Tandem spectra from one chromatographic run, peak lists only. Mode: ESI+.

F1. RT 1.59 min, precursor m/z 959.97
{"peak_list": [[145.10, 9], [378.79, 7], [410.54, 6], [650.34, 11], [693.16, 6], [715.74, 6], [729.78, 6], [738.09, 7], [740.86, 6], [798.81, 6], [809.86, 6], [847.95, 6], [941.52, 6], [950.89, 7], [957.97, 5], [959.96, 100], [960.10, 6]]}

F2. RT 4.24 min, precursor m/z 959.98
{"peak_list": [[247.10, 6], [418.47, 5], [630.04, 5], [634.73, 6], [654.85, 5], [708.78, 6], [743.20, 6], [751.73, 6], [828.34, 6], [835.62, 7], [844.67, 6], [863.29, 7], [863.33, 6], [899.22, 5], [906.71, 6], [910.07, 5], [945.91, 5], [959.97, 100]]}

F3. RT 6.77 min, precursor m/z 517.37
{"peak_list": [[82.08, 6], [158.96, 6], [210.12, 7], [224.91, 7], [226.96, 6], [245.03, 8], [269.11, 7], [277.13, 7], [290.22, 8], [321.24, 6], [387.18, 7], [392.85, 6], [430.14, 7], [480.48, 6], [507.51, 8], [515.36, 6], [517.26, 7], [517.37, 100]]}

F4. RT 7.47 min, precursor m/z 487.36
{"peak_list": [[190.40, 14], [200.96, 8], [246.11, 10], [249.97, 7], [263.89, 8], [279.71, 10], [288.92, 8], [354.89, 9], [357.15, 7], [391.84, 7], [401.16, 9], [424.18, 12], [444.17, 8], [466.35, 7], [468.15, 7], [485.29, 8], [487.28, 10], [487.36, 100]]}

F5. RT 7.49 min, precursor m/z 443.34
{"peak_list": [[170.93, 8], [205.06, 8], [235.09, 10], [289.27, 8], [306.91, 12], [375.14, 10], [380.23, 8], [381.14, 8], [422.26, 10], [424.19, 9], [430.36, 10], [441.26, 8], [441.31, 5], [441.76, 11], [443.22, 10], [443.33, 100]]}

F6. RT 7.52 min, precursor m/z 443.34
{"peak_list": [[133.08, 7], [143.07, 6], [215.04, 6], [226.95, 14], [242.93, 6], [297.18, 8], [329.20, 6], [371.94, 7], [385.17, 6], [392.99, 7], [397.13, 7], [404.80, 6], [410.21, 6], [428.83, 6], [430.10, 8], [441.29, 6], [443.15, 6], [443.33, 100]]}

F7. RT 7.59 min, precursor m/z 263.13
{"peak_list": [[46.41, 8], [58.16, 12], [135.06, 10], [174.91, 12], [189.52, 11], [193.59, 8], [200.96, 8], [220.94, 9], [222.99, 11], [229.89, 8], [232.07, 8], [261.10, 8], [261.13, 100], [263.05, 10], [263.12, 57], [263.16, 18]]}

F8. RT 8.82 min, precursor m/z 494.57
{"peak_list": [[113.05, 6], [135.05, 5], [155.06, 6], [214.90, 6], [226.95, 11], [227.97, 6], [288.92, 21], [294.94, 7], [312.46, 6], [316.85, 5], [424.90, 7], [426.25, 6], [430.92, 6], [442.84, 6], [460.28, 7], [471.31, 6], [486.87, 6], [494.56, 100]]}

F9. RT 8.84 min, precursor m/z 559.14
{"peak_list": [[86.02, 8], [101.53, 7], [220.93, 9], [288.92, 40], [289.14, 8], [302.24, 8], [424.89, 8], [437.18, 9], [456.19, 7], [492.15, 7], [514.24, 9], [525.35, 8], [533.86, 7], [537.30, 9], [556.84, 8], [559.13, 100], [559.39, 13], [559.50, 7]]}

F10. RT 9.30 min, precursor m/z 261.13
{"peak_list": [[53.01, 9], [117.97, 8], [163.08, 9], [171.95, 7], [173.08, 7], [215.30, 6], [215.90, 8], [217.15, 7], [219.17, 8], [238.00, 11], [259.03, 7], [259.13, 8], [259.16, 7], [259.27, 7], [261.13, 100]]}

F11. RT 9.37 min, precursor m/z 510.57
{"peak_list": [[102.09, 6], [123.12, 8], [226.95, 6], [238.93, 7], [242.29, 6], [297.23, 6], [304.90, 7], [308.89, 7], [325.37, 8], [453.79, 7], [492.54, 8], [493.55, 9], [507.34, 7], [508.34, 8], [508.54, 34], [508.57, 29], [510.33, 15], [510.56, 100]]}

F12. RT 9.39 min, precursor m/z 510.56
{"peak_list": [[94.93, 8], [158.97, 7], [226.95, 16], [227.95, 6], [254.28, 8], [305.91, 6], [307.81, 7], [308.88, 6], [314.06, 6], [450.79, 6], [475.82, 6], [493.54, 6], [505.55, 6], [507.33, 8], [508.35, 6], [508.57, 22], [510.56, 100], [510.86, 6]]}

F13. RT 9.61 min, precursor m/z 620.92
{"peak_list": [[226.95, 28], [264.27, 25], [310.33, 14], [312.30, 15], [418.24, 14], [420.89, 22], [421.09, 16], [430.92, 17], [483.78, 14], [584.38, 26], [604.60, 22], [605.61, 20], [609.00, 15], [617.41, 26], [617.94, 14], [618.40, 31], [618.94, 15], [620.91, 100]]}

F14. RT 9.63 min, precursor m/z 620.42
{"peak_list": [[200.86, 7], [226.95, 8], [237.24, 9], [265.27, 8], [282.92, 7], [320.15, 7], [352.89, 7], [552.34, 8], [573.64, 8], [604.59, 10], [604.65, 8], [605.61, 10], [609.43, 8], [615.38, 8], [617.46, 8], [617.92, 12], [618.44, 13], [620.41, 100]]}

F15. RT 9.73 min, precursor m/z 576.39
{"peak_list": [[146.67, 9], [219.04, 8], [226.71, 11], [226.95, 9], [238.91, 9], [252.89, 9], [280.05, 9], [439.25, 10], [521.57, 10], [529.33, 9], [533.17, 9], [533.33, 10], [558.63, 12], [565.89, 9], [573.57, 9], [573.91, 8], [574.40, 12], [576.39, 100]]}

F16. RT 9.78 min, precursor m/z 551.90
{"peak_list": [[144.08, 60], [243.94, 36], [288.92, 39], [377.23, 39], [414.95, 38], [417.24, 100], [450.52, 60], [492.54, 76], [493.54, 41], [514.83, 40], [543.87, 55], [550.32, 41], [551.63, 46], [551.88, 42]]}

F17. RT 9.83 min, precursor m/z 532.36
{"peak_list": [[175.13, 3], [226.95, 6], [294.64, 3], [319.13, 4], [342.20, 3], [362.92, 4], [363.94, 4], [379.81, 4], [395.21, 4], [445.79, 4], [453.78, 4], [465.22, 6], [521.37, 11], [529.89, 7], [530.38, 9], [530.53, 13], [532.36, 100], [532.46, 3]]}

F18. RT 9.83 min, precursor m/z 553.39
{"peak_list": [[173.16, 9], [185.13, 9], [226.97, 10], [240.27, 8], [271.33, 9], [284.91, 8], [388.28, 8], [398.24, 8], [430.92, 9], [461.25, 9], [479.31, 8], [492.54, 15], [493.56, 11], [550.63, 11], [551.31, 8], [551.35, 18], [551.63, 10], [553.38, 100]]}

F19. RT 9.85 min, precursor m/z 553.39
{"peak_list": [[226.95, 5], [249.41, 4], [260.93, 5], [280.90, 5], [282.90, 5], [336.93, 4], [491.16, 5], [492.54, 10], [519.84, 5], [528.11, 5], [542.91, 5], [550.53, 6], [550.63, 7], [551.27, 5], [551.34, 12], [551.62, 11], [553.38, 100], [553.59, 10]]}

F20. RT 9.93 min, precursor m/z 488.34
{"peak_list": [[144.93, 8], [221.14, 10], [287.14, 7], [352.80, 7], [353.06, 8], [353.32, 12], [401.02, 10], [419.27, 7], [420.90, 10], [425.22, 9], [427.30, 10], [477.84, 9], [485.30, 8], [486.11, 11], [486.31, 11], [488.33, 100], [488.49, 9], [488.60, 7]]}

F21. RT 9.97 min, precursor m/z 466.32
{"peak_list": [[177.12, 6], [210.99, 6], [219.10, 10], [227.95, 6], [277.16, 8], [327.87, 7], [332.96, 7], [357.15, 8], [392.83, 7], [399.24, 7], [425.23, 6], [463.29, 6], [463.39, 6], [463.77, 6], [464.27, 7], [464.37, 8], [466.32, 100], [466.54, 13]]}

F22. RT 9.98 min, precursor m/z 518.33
{"peak_list": [[174.93, 48], [226.95, 52], [235.12, 46], [243.93, 51], [244.94, 54], [293.18, 58], [381.09, 54], [420.99, 49], [475.92, 50], [477.98, 48], [485.27, 67], [509.84, 49], [515.35, 81], [515.54, 54], [516.36, 54], [516.78, 49], [518.31, 100], [518.38, 62]]}

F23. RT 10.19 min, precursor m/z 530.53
{"peak_list": [[117.09, 8], [132.42, 8], [144.08, 8], [145.70, 8], [158.97, 8], [227.96, 8], [233.17, 8], [234.82, 8], [263.12, 8], [291.16, 8], [303.21, 7], [400.25, 8], [461.10, 8], [466.23, 8], [521.86, 8], [527.84, 10], [530.38, 13], [530.53, 100]]}

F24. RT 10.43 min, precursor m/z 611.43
{"peak_list": [[158.97, 16], [226.95, 15], [273.89, 8], [282.33, 8], [417.31, 8], [432.85, 8], [442.87, 9], [472.90, 13], [510.55, 16], [542.34, 8], [547.64, 8], [576.89, 9], [607.90, 8], [609.40, 9], [609.44, 17], [611.32, 8], [611.42, 100], [611.76, 9]]}

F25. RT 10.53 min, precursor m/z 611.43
{"peak_list": [[158.96, 2], [173.15, 4], [200.96, 2], [214.16, 2], [226.95, 2], [472.89, 3], [472.93, 4], [474.94, 3], [559.86, 3], [566.90, 2], [601.45, 2], [603.94, 3], [608.66, 3], [609.41, 4], [611.33, 3], [611.42, 100], [611.56, 3], [611.80, 3]]}

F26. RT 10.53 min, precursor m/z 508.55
{"peak_list": [[158.96, 4], [188.11, 5], [254.28, 7], [255.29, 3], [256.26, 5], [270.32, 3], [282.32, 10], [284.29, 12], [285.30, 4], [286.31, 3], [287.32, 4], [298.32, 4], [327.22, 3], [371.16, 3], [440.04, 3], [493.28, 4], [506.56, 4], [508.54, 100]]}

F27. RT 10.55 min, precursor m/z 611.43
{"peak_list": [[137.09, 4], [158.96, 4], [200.94, 6], [226.95, 7], [252.89, 4], [269.96, 4], [287.32, 4], [396.32, 4], [427.91, 4], [444.85, 4], [486.90, 4], [510.55, 4], [541.89, 5], [570.90, 5], [609.08, 4], [609.45, 4], [611.42, 100], [611.57, 4]]}

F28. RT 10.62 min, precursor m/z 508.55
{"peak_list": [[158.97, 2], [226.95, 6], [254.28, 6], [256.26, 6], [257.26, 4], [258.27, 3], [282.31, 3], [284.30, 8], [285.29, 4], [306.89, 4], [326.35, 3], [358.17, 2], [441.30, 7], [473.31, 2], [492.54, 3], [506.35, 3], [508.21, 2], [508.54, 100]]}

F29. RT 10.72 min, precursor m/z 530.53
{"peak_list": [[75.69, 3], [197.98, 3], [226.95, 13], [262.94, 3], [294.94, 3], [320.18, 3], [330.98, 3], [362.92, 5], [379.88, 3], [397.87, 3], [410.02, 3], [430.91, 4], [465.82, 3], [526.83, 3], [527.91, 3], [528.54, 5], [530.53, 100], [530.83, 4]]}

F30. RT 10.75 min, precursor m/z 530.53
{"peak_list": [[158.96, 9], [181.41, 6], [226.95, 17], [228.96, 6], [275.84, 5], [322.72, 7], [336.83, 6], [354.90, 5], [362.92, 5], [430.91, 8], [431.93, 5], [438.93, 5], [465.00, 6], [496.31, 6], [528.27, 5], [528.55, 5], [530.39, 8], [530.53, 100]]}

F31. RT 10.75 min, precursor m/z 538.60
{"peak_list": [[166.35, 9], [173.15, 9], [200.95, 9], [226.97, 10], [264.87, 10], [265.96, 12], [282.31, 34], [284.30, 15], [293.13, 9], [305.78, 9], [366.40, 9], [402.80, 10], [441.29, 11], [492.33, 9], [507.29, 9], [536.10, 9], [536.61, 29], [538.59, 100]]}

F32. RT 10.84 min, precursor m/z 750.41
{"peak_list": [[158.96, 9], [205.11, 7], [226.95, 16], [227.95, 7], [336.94, 7], [371.16, 6], [378.88, 7], [392.95, 7], [487.20, 7], [686.60, 6], [693.34, 15], [695.34, 7], [709.38, 100], [710.38, 42], [711.38, 61], [712.38, 25], [746.84, 21], [747.85, 21]]}

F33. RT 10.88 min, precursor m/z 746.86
{"peak_list": [[177.16, 5], [200.95, 10], [226.95, 12], [264.89, 5], [325.28, 5], [331.10, 5], [331.15, 5], [444.87, 5], [510.58, 6], [547.90, 5], [608.88, 6], [672.12, 5], [694.34, 5], [709.38, 100], [710.38, 40], [711.38, 18], [744.83, 10], [746.85, 20]]}

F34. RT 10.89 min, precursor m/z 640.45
{"peak_list": [[158.96, 2], [178.99, 2], [226.95, 4], [294.93, 2], [301.21, 2], [420.88, 2], [531.53, 3], [583.88, 3], [606.38, 4], [626.66, 2], [637.89, 2], [637.97, 4], [638.47, 6], [640.34, 4], [640.45, 100], [640.63, 5], [640.71, 2], [640.75, 2]]}

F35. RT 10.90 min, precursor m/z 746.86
{"peak_list": [[158.96, 8], [198.96, 4], [200.95, 5], [226.95, 9], [252.88, 4], [257.00, 4], [404.91, 4], [472.91, 5], [634.18, 4], [640.95, 5], [653.30, 4], [693.35, 13], [709.38, 100], [710.38, 42], [711.38, 28], [712.36, 4], [744.83, 10], [746.84, 31]]}

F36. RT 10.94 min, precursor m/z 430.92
{"peak_list": [[158.96, 17], [160.97, 4], [182.62, 4], [226.95, 100], [227.96, 8], [252.87, 3], [294.95, 4], [318.87, 3], [318.91, 3], [320.86, 6], [362.92, 3], [428.23, 5], [428.31, 4], [428.75, 3], [429.32, 12], [430.78, 3], [431.27, 4], [431.32, 4]]}

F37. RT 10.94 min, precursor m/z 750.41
{"peak_list": [[158.96, 3], [226.95, 7], [430.97, 3], [653.31, 3], [653.39, 2], [654.31, 2], [655.31, 2], [693.35, 5], [694.34, 2], [695.35, 3], [709.38, 100], [710.39, 42], [711.38, 39], [712.38, 18], [713.39, 7], [746.85, 6], [748.85, 3], [750.41, 2]]}

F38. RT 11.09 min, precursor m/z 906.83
{"peak_list": [[158.96, 16], [226.95, 100], [227.96, 9], [228.96, 9], [283.26, 10], [294.93, 11], [320.86, 9], [362.93, 24], [381.29, 9], [430.91, 21], [498.89, 17], [522.60, 11], [566.90, 13], [634.88, 16], [702.86, 13], [770.85, 12], [903.58, 11], [904.61, 12]]}

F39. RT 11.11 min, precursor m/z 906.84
{"peak_list": [[91.52, 10], [158.96, 8], [160.97, 10], [200.95, 9], [226.95, 100], [228.96, 8], [243.93, 9], [362.92, 15], [430.91, 30], [498.90, 9], [566.88, 13], [634.93, 9], [702.86, 21], [704.02, 8], [770.84, 11], [903.57, 9], [904.74, 9], [906.74, 10]]}

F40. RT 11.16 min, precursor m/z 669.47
{"peak_list": [[158.96, 7], [177.12, 5], [200.95, 5], [207.04, 5], [226.95, 22], [283.26, 7], [362.93, 8], [404.93, 5], [430.91, 11], [498.91, 9], [534.88, 4], [640.40, 5], [667.45, 5], [667.65, 5], [667.89, 4], [669.46, 100], [669.56, 8], [669.60, 7]]}

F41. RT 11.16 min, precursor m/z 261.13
{"peak_list": [[147.69, 8], [186.02, 7], [186.43, 6], [190.98, 6], [219.10, 8], [259.11, 7], [261.13, 100]]}

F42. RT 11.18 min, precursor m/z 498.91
{"peak_list": [[159.97, 12], [161.02, 8], [184.89, 18], [226.95, 100], [227.96, 13], [320.87, 10], [337.20, 9], [362.93, 24], [363.93, 13], [398.11, 22], [457.31, 9], [494.57, 9], [495.31, 9], [495.53, 8], [495.56, 27], [496.26, 9], [496.57, 23], [499.27, 13]]}

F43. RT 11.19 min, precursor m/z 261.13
{"peak_list": [[85.38, 9], [135.05, 8], [154.92, 11], [188.98, 5], [196.72, 8], [259.16, 7], [259.29, 9], [261.01, 8], [261.13, 100]]}

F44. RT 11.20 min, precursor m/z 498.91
{"peak_list": [[132.73, 3], [148.25, 3], [158.96, 12], [192.62, 3], [226.95, 100], [227.96, 6], [228.96, 4], [294.94, 5], [362.92, 24], [363.01, 4], [430.91, 5], [494.57, 5], [495.57, 13], [495.84, 3], [496.32, 7], [496.54, 7], [496.83, 6], [497.31, 8]]}

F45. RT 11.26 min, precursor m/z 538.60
{"peak_list": [[161.13, 8], [237.48, 7], [255.31, 8], [282.31, 21], [284.30, 6], [286.30, 10], [336.92, 8], [372.18, 8], [405.84, 7], [469.92, 6], [489.81, 7], [493.54, 7], [520.58, 7], [534.83, 7], [536.33, 8], [536.61, 38], [538.47, 6], [538.59, 100]]}

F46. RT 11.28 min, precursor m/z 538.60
{"peak_list": [[102.09, 8], [184.21, 7], [200.77, 8], [226.96, 9], [254.29, 9], [265.96, 10], [268.30, 8], [282.32, 17], [286.30, 12], [294.94, 9], [333.83, 7], [336.93, 13], [471.79, 8], [506.32, 8], [520.60, 8], [535.46, 11], [536.61, 38], [538.59, 100]]}

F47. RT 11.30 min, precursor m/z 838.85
{"peak_list": [[123.71, 10], [158.96, 22], [168.40, 9], [226.95, 100], [233.16, 8], [362.92, 10], [430.91, 14], [498.90, 9], [540.52, 8], [566.88, 31], [634.89, 12], [702.86, 29], [704.61, 28], [770.86, 14], [797.51, 10], [814.01, 9], [814.57, 8], [838.58, 11]]}

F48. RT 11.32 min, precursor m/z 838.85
{"peak_list": [[226.95, 100], [294.93, 27], [362.92, 38], [363.92, 10], [430.92, 44], [434.95, 10], [498.91, 15], [553.46, 12], [566.90, 12], [634.87, 14], [668.84, 11], [702.86, 43], [704.63, 37], [705.61, 19], [770.86, 23], [796.63, 10], [838.82, 19], [838.85, 22]]}

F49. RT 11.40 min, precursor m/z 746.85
{"peak_list": [[200.96, 2], [217.08, 2], [226.95, 3], [243.94, 2], [344.32, 2], [377.05, 2], [441.16, 2], [576.94, 2], [669.49, 2], [693.35, 6], [708.78, 2], [709.38, 100], [709.47, 3], [710.38, 23], [711.25, 2], [711.38, 12], [744.83, 5], [746.85, 19]]}

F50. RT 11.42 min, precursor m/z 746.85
{"peak_list": [[158.96, 3], [202.95, 3], [226.95, 4], [294.94, 3], [320.95, 3], [362.93, 4], [430.90, 2], [442.87, 3], [456.84, 3], [631.43, 4], [693.35, 8], [707.60, 2], [709.38, 100], [710.38, 34], [711.38, 10], [742.76, 2], [744.83, 4], [746.84, 17]]}

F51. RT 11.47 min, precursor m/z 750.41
{"peak_list": [[158.96, 12], [226.95, 9], [243.94, 5], [294.93, 6], [475.00, 5], [655.32, 7], [683.45, 5], [693.35, 7], [709.38, 100], [710.38, 32], [711.38, 58], [712.38, 31], [713.38, 8], [746.85, 22], [747.47, 6], [747.84, 11], [748.84, 5], [750.39, 5]]}

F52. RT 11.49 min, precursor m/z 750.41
{"peak_list": [[158.96, 6], [226.95, 24], [362.93, 9], [447.90, 7], [510.56, 4], [566.89, 7], [686.42, 7], [693.35, 6], [709.38, 100], [710.39, 56], [710.50, 5], [711.38, 59], [712.38, 22], [713.39, 7], [746.84, 16], [747.85, 26], [748.86, 12], [750.41, 5]]}

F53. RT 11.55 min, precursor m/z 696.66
{"peak_list": [[55.70, 70], [122.10, 51], [175.96, 56], [216.92, 49], [226.95, 88], [233.20, 50], [264.27, 48], [340.33, 48], [355.14, 50], [396.38, 46], [422.40, 50], [428.89, 48], [439.15, 48], [559.52, 46], [607.61, 56], [678.64, 52], [693.47, 100], [696.65, 90]]}

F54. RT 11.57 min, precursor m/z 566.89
{"peak_list": [[83.36, 9], [158.96, 59], [226.95, 100], [227.96, 10], [265.99, 10], [268.30, 9], [294.94, 17], [299.02, 10], [310.31, 9], [345.24, 9], [360.43, 9], [362.93, 60], [374.15, 10], [430.91, 35], [434.93, 10], [436.50, 11], [522.55, 15], [564.60, 11]]}

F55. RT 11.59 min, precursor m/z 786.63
{"peak_list": [[158.96, 16], [226.95, 34], [227.95, 22], [242.92, 10], [270.98, 10], [362.92, 15], [430.92, 14], [498.89, 10], [515.89, 14], [581.37, 10], [583.86, 9], [648.61, 9], [698.99, 9], [702.86, 16], [718.64, 100], [719.48, 13], [719.63, 42], [786.79, 12]]}

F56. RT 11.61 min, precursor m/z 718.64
{"peak_list": [[90.98, 6], [158.96, 6], [226.95, 9], [243.94, 6], [252.87, 7], [309.02, 7], [311.92, 8], [448.87, 6], [449.91, 6], [468.38, 6], [647.65, 7], [649.45, 7], [699.74, 6], [716.60, 6], [718.63, 100], [718.73, 11], [718.82, 32], [718.96, 6]]}

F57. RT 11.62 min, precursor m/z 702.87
{"peak_list": [[111.93, 10], [158.96, 52], [225.95, 10], [226.95, 100], [227.96, 19], [235.13, 11], [288.38, 10], [294.94, 14], [362.92, 17], [401.95, 10], [430.91, 87], [498.90, 14], [566.89, 16], [671.50, 11], [698.99, 52], [699.49, 33], [699.66, 12], [700.00, 16]]}

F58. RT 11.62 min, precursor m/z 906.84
{"peak_list": [[226.95, 100], [294.94, 9], [360.95, 9], [362.92, 19], [382.28, 9], [430.91, 38], [444.29, 10], [498.91, 16], [505.48, 9], [566.89, 16], [602.86, 10], [634.88, 10], [702.86, 11], [737.21, 10], [770.85, 15], [807.50, 9], [836.66, 9], [903.56, 10]]}

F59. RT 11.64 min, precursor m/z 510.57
{"peak_list": [[240.27, 2], [254.28, 5], [255.28, 4], [256.26, 3], [258.28, 4], [268.29, 3], [282.31, 6], [284.29, 2], [286.31, 2], [320.86, 2], [324.36, 2], [344.57, 2], [492.54, 7], [507.33, 3], [507.53, 2], [508.55, 11], [510.56, 100], [510.85, 3]]}

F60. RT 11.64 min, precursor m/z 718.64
{"peak_list": [[200.95, 7], [207.14, 5], [226.95, 13], [242.93, 5], [243.94, 5], [310.85, 6], [370.33, 5], [425.55, 5], [430.91, 5], [515.90, 6], [523.69, 6], [566.89, 5], [716.79, 7], [716.92, 5], [718.52, 10], [718.63, 100], [718.81, 29], [718.93, 7]]}

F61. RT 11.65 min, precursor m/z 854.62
{"peak_list": [[158.96, 8], [163.00, 10], [200.99, 10], [226.95, 20], [324.90, 8], [408.25, 8], [491.26, 8], [578.28, 8], [598.42, 9], [715.59, 10], [717.87, 8], [718.63, 100], [719.64, 55], [720.64, 19], [736.84, 10], [851.59, 9], [852.60, 8], [854.54, 10]]}

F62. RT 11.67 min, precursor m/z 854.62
{"peak_list": [[94.11, 7], [158.97, 6], [226.95, 23], [242.92, 10], [243.93, 6], [362.92, 8], [394.20, 7], [430.91, 11], [437.18, 6], [603.37, 6], [701.87, 6], [718.62, 100], [719.63, 39], [720.64, 9], [721.62, 6], [756.80, 6], [851.60, 12], [852.63, 17]]}

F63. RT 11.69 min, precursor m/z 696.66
{"peak_list": [[137.06, 13], [226.95, 14], [264.27, 41], [265.25, 25], [270.28, 19], [279.16, 14], [280.30, 11], [282.28, 39], [283.28, 21], [291.17, 14], [293.71, 11], [300.29, 33], [420.87, 13], [678.63, 44], [679.42, 11], [679.64, 27], [693.47, 13], [696.65, 100]]}

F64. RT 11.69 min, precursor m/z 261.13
{"peak_list": [[51.41, 6], [65.82, 5], [68.52, 5], [122.06, 5], [171.62, 4], [178.93, 6], [180.98, 5], [190.97, 5], [203.17, 4], [234.14, 5], [243.15, 6], [246.11, 6], [248.11, 5], [258.28, 5], [261.08, 5], [261.13, 100]]}

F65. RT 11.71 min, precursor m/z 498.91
{"peak_list": [[109.30, 4], [158.96, 14], [226.95, 100], [227.95, 7], [228.96, 4], [229.62, 4], [257.11, 4], [258.28, 4], [320.86, 5], [362.92, 31], [465.53, 5], [477.02, 4], [495.33, 4], [495.56, 14], [496.55, 11], [496.82, 6], [497.33, 7], [499.28, 6]]}

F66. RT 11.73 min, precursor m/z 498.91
{"peak_list": [[50.00, 4], [52.79, 3], [102.32, 3], [158.96, 16], [159.97, 4], [160.97, 3], [226.95, 100], [227.96, 4], [294.94, 7], [362.92, 36], [401.22, 3], [430.91, 9], [453.34, 3], [495.56, 13], [496.33, 4], [496.54, 11], [496.83, 9], [498.53, 4]]}

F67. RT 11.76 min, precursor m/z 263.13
{"peak_list": [[129.98, 8], [161.13, 9], [190.98, 8], [202.12, 7], [210.54, 6], [216.43, 7], [219.86, 8], [221.12, 8], [239.84, 8], [248.13, 5], [252.86, 8], [261.13, 100], [263.12, 95]]}

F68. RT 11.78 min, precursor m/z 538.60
{"peak_list": [[102.37, 8], [174.08, 9], [198.69, 9], [254.28, 13], [266.28, 8], [268.30, 7], [282.31, 42], [284.33, 11], [286.31, 8], [366.38, 7], [380.41, 8], [406.34, 7], [475.45, 7], [483.53, 8], [536.58, 78], [537.08, 7], [538.44, 8], [538.59, 100]]}

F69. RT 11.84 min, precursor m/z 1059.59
{"peak_list": [[122.20, 8], [129.08, 8], [141.91, 9], [158.96, 34], [226.95, 85], [227.96, 8], [228.96, 8], [286.10, 9], [339.63, 11], [361.93, 10], [362.92, 100], [363.93, 19], [498.91, 8], [580.28, 9], [718.62, 8], [720.65, 8], [806.50, 9], [906.83, 8]]}

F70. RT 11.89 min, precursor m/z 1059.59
{"peak_list": [[131.18, 8], [158.41, 8], [158.97, 11], [226.95, 100], [227.03, 7], [227.36, 7], [228.95, 10], [330.93, 7], [362.93, 86], [365.97, 8], [457.82, 8], [498.91, 7], [522.59, 9], [718.63, 20], [719.65, 7], [779.36, 7], [922.58, 8], [1059.68, 10]]}

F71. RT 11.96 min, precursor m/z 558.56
{"peak_list": [[218.77, 9], [226.95, 12], [279.09, 8], [343.14, 9], [352.89, 10], [431.57, 8], [464.51, 8], [501.90, 9], [510.55, 7], [516.55, 8], [526.35, 7], [554.87, 8], [556.47, 9], [556.53, 21], [556.82, 8], [558.38, 12], [558.56, 100], [558.88, 8]]}

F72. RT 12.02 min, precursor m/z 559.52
{"peak_list": [[62.04, 4], [158.97, 4], [173.96, 4], [184.89, 4], [226.95, 11], [242.12, 4], [284.91, 4], [287.96, 5], [294.93, 4], [517.52, 5], [545.74, 4], [556.85, 6], [557.37, 4], [557.42, 5], [559.32, 5], [559.38, 16], [559.52, 100], [559.55, 74]]}

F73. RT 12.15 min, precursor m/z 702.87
{"peak_list": [[66.94, 5], [111.12, 5], [158.97, 29], [184.96, 5], [207.04, 5], [226.95, 100], [294.94, 7], [362.92, 17], [391.82, 6], [430.91, 48], [431.92, 9], [432.92, 8], [498.90, 33], [538.59, 5], [568.48, 5], [634.88, 7], [698.99, 10], [699.50, 11]]}

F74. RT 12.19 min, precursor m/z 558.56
{"peak_list": [[158.96, 12], [226.95, 10], [256.29, 6], [278.08, 5], [319.14, 5], [321.14, 6], [352.23, 7], [352.80, 6], [352.89, 7], [354.90, 13], [410.01, 6], [430.90, 6], [472.33, 6], [502.05, 6], [524.35, 6], [555.66, 6], [558.56, 100], [558.65, 5]]}

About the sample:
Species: Cyanobacteria
Instrument: maXis
Preparation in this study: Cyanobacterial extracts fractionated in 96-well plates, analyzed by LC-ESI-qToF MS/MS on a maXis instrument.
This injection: method: LC-ESI-qToF MS/MS, maXis
Data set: Cyanobacteria
